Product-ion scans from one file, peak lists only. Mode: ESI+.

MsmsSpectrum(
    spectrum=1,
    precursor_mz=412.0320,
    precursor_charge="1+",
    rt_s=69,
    msms=[
    (86.097, 100),
    (87.100, 48),
    (412.032, 91)
]
)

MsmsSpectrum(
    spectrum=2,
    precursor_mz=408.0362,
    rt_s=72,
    msms=[
    (86.097, 100),
    (87.100, 46),
    (408.036, 89)
]
)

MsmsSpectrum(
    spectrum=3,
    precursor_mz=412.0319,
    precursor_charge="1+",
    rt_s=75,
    msms=[
    (86.097, 100),
    (87.100, 47),
    (412.032, 86)
]
)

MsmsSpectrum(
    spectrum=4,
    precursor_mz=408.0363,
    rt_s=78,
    msms=[
    (86.097, 100),
    (87.100, 47),
    (408.036, 89)
]
)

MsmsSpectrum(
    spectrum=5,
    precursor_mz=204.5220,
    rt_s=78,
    msms=[
    (86.097, 100),
    (118.041, 5),
    (142.032, 64),
    (143.031, 44),
    (162.092, 8),
    (163.099, 6),
    (168.965, 6),
    (181.993, 7),
    (196.960, 16),
    (197.968, 35),
    (198.957, 8),
    (199.966, 22)
]
)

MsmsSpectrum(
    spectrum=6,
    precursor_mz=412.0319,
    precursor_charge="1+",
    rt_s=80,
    msms=[
    (86.097, 100),
    (87.100, 46),
    (412.032, 85)
]
)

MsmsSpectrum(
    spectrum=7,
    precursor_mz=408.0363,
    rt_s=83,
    msms=[
    (86.097, 100),
    (87.100, 44),
    (408.036, 85)
]
)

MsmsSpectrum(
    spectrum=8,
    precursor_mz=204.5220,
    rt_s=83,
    msms=[
    (86.097, 100),
    (118.042, 7),
    (130.087, 6),
    (142.032, 63),
    (143.031, 43),
    (162.091, 7),
    (181.993, 6),
    (187.012, 17),
    (196.960, 15),
    (197.968, 37),
    (198.958, 10),
    (199.966, 24)
]
)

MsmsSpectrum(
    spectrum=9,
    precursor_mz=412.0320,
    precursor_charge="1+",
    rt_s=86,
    msms=[
    (86.097, 100),
    (87.100, 47),
    (412.032, 91)
]
)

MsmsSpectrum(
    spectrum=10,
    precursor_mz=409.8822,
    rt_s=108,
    msms=[
    (86.097, 100),
    (87.100, 33),
    (409.883, 4)
]
)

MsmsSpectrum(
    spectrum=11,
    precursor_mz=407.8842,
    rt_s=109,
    msms=[
    (86.097, 100),
    (87.100, 58),
    (130.913, 6),
    (271.010, 7),
    (318.108, 10)
]
)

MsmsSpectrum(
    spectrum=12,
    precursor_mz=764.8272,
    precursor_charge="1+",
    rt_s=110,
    msms=[
    (279.958, 6),
    (280.966, 7),
    (281.956, 5),
    (282.963, 7),
    (391.911, 26),
    (393.908, 100),
    (395.907, 23)
]
)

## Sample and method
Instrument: Q Exactive
Preparation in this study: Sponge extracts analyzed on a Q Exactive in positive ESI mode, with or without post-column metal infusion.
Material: sponge extract
Method: positive mode, no metal infusion
Project: 06102022 QE pos-mode
Keywords: sponge, metal, halogen
MassIVE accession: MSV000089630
